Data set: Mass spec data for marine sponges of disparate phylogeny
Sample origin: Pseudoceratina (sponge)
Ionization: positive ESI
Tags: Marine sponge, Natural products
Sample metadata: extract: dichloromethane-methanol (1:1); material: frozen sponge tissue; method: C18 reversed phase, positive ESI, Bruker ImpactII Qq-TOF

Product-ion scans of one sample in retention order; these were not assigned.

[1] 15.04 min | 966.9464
966.9509 106
660.2922 193
659.2883 590
654.3328 84
639.3132 81
638.3098 341
637.3064 999
582.2466 74
581.2439 286

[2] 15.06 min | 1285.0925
1274.6082 45
1273.6055 56
660.2919 185
659.2885 504
639.3130 70
638.3103 365
637.3066 999
581.2437 89

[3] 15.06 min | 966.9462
966.9504 112
661.2943 40
660.2924 223
659.2890 567
654.3335 83
639.3130 75
638.3105 337
637.3067 999
582.2477 98
581.2446 322

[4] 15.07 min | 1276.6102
1274.6079 81
1273.6047 102
639.3123 80
638.3098 376
637.3066 999
582.2472 125
581.2437 400

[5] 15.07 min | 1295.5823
1295.5895 77
661.2955 65
660.2927 346
659.2888 999
638.3098 138
637.3070 246

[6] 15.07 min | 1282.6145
1274.6066 42
1273.6058 50
660.2923 187
659.2886 508
639.3148 65
638.3100 318
637.3070 999
582.2471 40
581.2450 76
504.4510 51
503.4469 74

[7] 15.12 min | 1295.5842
1295.5836 86
661.2932 79
660.2909 362
659.2875 999
654.3333 56
638.3098 112
637.3046 191
204.0855 51

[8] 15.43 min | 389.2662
389.2653 999
357.2393 109

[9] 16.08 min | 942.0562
632.1717 66
631.1752 44
630.1734 171
628.1746 70
606.1647 47
605.1618 156
604.1648 106
603.1624 432
602.1682 60
601.1632 191
407.9560 46
405.9593 100
403.9614 53
380.9451 172
379.9507 55
378.9474 412
376.9497 211
283.2819 212
282.2790 999
278.8844 44
204.0867 188

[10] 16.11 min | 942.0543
632.1711 77
631.1762 52
630.1716 166
628.1744 73
605.1600 163
604.1637 107
603.1608 407
602.1671 55
601.1635 175
405.9584 102
403.9603 47
380.9458 161
379.9502 51
378.9474 427
376.9496 208
283.2824 183
282.2788 999
278.8835 55
204.0863 111

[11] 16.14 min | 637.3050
637.3044 999
449.1490 35
413.0549 24
394.0901 63
393.0858 450
363.1704 30
338.0274 41
337.0232 325
307.1089 23
260.9914 110
163.0143 33
161.1316 28
147.1164 239
83.0495 32

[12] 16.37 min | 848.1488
848.1494 165
846.1511 157
844.7141 45
605.1602 71
604.1644 52
603.1608 161
601.1650 55
380.9457 166
379.9518 46
378.9478 414
376.9492 150
283.2823 210
282.2786 999
204.0861 93
200.9730 45
198.9744 45
184.0730 313

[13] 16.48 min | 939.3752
939.3778 999
919.4017 32
918.4019 61
494.2201 30
493.2157 30
336.1298 26
204.0870 140
186.0756 40
184.0735 30
138.0547 27
126.0558 44
119.0853 25

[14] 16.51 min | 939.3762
939.3766 999
918.3984 54
698.6678 22
494.2164 31
493.2156 27
204.0865 115
186.0759 32
184.0733 25
126.0555 28

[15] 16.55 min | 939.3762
939.3745 999
336.1274 38
204.0858 194
184.0736 58
126.0539 50

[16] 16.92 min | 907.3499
907.3501 999
886.3710 47
184.0730 68
119.0853 62

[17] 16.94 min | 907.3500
907.3492 999
886.3678 46
184.0735 110
119.0859 51

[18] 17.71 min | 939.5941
939.5965 999
935.6423 49
528.3046 55
527.3025 51
472.2419 56
416.1783 51
415.1759 70
184.0734 59

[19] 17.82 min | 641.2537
641.2517 97
504.4479 117
503.4445 999
411.3980 40
133.1006 46
129.0542 143
121.1008 51
109.1010 50
95.0856 91
83.0859 43
81.0701 49

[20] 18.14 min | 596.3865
596.3848 608
553.3338 56
552.3308 381
551.3268 999
496.2665 47
495.2646 137
440.2052 257
439.2018 851
384.1439 156
383.1389 655
340.3579 72
327.0772 234
283.2624 92

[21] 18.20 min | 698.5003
698.4970 319
654.4432 61
653.4414 118
135.0804 57
133.0641 40
129.0542 44
120.0889 88
119.0851 999

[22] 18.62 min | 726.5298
726.5284 502
724.4983 42
723.4968 91
681.4712 92
548.4023 58
547.3979 176
529.3864 48
413.3250 129
267.2670 110
135.0799 147
129.0542 101
120.0884 77
119.0851 999
111.0437 113
109.1009 68
95.0859 73

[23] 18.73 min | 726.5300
726.5287 241
681.4711 89
135.0801 87
133.0639 40
129.0545 71
120.0887 97
119.0851 999
111.0441 49

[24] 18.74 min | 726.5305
726.5280 284
682.4761 42
681.4701 98
135.0804 57
129.0542 80
120.0886 107
119.0853 999
111.0437 47

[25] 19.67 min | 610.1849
610.1827 765
418.9955 66
400.9836 162
357.0680 149
356.0706 316
355.0694 999
326.9647 64
300.0628 67
299.0616 224
286.0094 66
285.0091 291
282.0515 115
281.0505 336
268.0000 66
266.9989 345
239.0945 205
222.0849 66
221.0843 419
207.0319 60
149.0442 285
147.0651 356
73.0471 536

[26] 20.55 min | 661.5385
661.5374 999
321.2390 50

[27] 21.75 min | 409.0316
409.0307 999
407.0333 418
226.9883 20
224.9911 25
87.1001 26
86.0970 453

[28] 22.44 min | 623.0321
623.0323 999
558.0180 440
540.0066 953
477.9904 509
475.9958 289
455.9863 322
393.9705 377

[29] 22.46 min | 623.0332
623.0323 999
558.0162 336
540.0065 950
477.9908 347
455.9883 330

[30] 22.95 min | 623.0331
623.0323 999
558.0178 346
540.0074 812
477.9919 309
393.9715 424

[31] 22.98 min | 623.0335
623.0307 935
558.0170 396
540.0066 999
477.9908 439
455.9884 296
393.9702 401

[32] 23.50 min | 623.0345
623.0309 999
558.0176 399
540.0051 951
477.9909 488
475.9932 418
455.9861 324
393.9713 390

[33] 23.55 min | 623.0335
623.0305 999
558.0160 298
540.0056 638
477.9893 335
455.9890 216
415.9719 242
393.9713 228

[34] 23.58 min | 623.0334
623.0331 999
540.0073 763
477.9911 379
475.9942 263
455.9861 269
413.9783 265
393.9715 314

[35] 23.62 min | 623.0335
623.0320 991
558.0194 391
540.0059 999
477.9906 413
455.9871 261
393.9699 288
351.9603 268
331.9527 298

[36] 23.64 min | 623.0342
623.0317 999
558.0172 340
540.0060 734
477.9888 461
475.9929 273
455.9869 304
393.9713 406

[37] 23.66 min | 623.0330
623.0327 999
558.0175 341
540.0063 720
477.9915 355
455.9873 284
393.9700 284

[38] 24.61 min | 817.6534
369.3360 73
204.0867 378
186.0758 78
184.0732 999
168.0657 53
138.0547 93
126.0548 63

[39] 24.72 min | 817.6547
817.6521 46
614.5728 44
369.3367 63
204.0868 368
186.0763 87
185.0766 56
184.0736 999
168.0655 65
138.0552 123
126.0549 60

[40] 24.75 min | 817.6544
817.6559 41
614.5736 56
369.3367 49
204.0869 406
186.0761 101
185.0771 52
184.0733 999
168.0667 46
138.0552 92
126.0554 66
